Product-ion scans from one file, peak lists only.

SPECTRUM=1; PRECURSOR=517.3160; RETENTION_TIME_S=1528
187.109 [4] 361.288 [10] 379.292 [15] 380.302 [4] 389.285 [11] 407.294 [63]
408.298 [22] 409.310 [13] 425.305 [42] 426.310 [14] 435.291 [15] 436.295 [5]
453.300 [91] 454.305 [32] 455.313 [7] 463.282 [5] 471.310 [100] 472.315 [34]
473.322 [7] 481.295 [12] 482.299 [4] 499.305 [6]
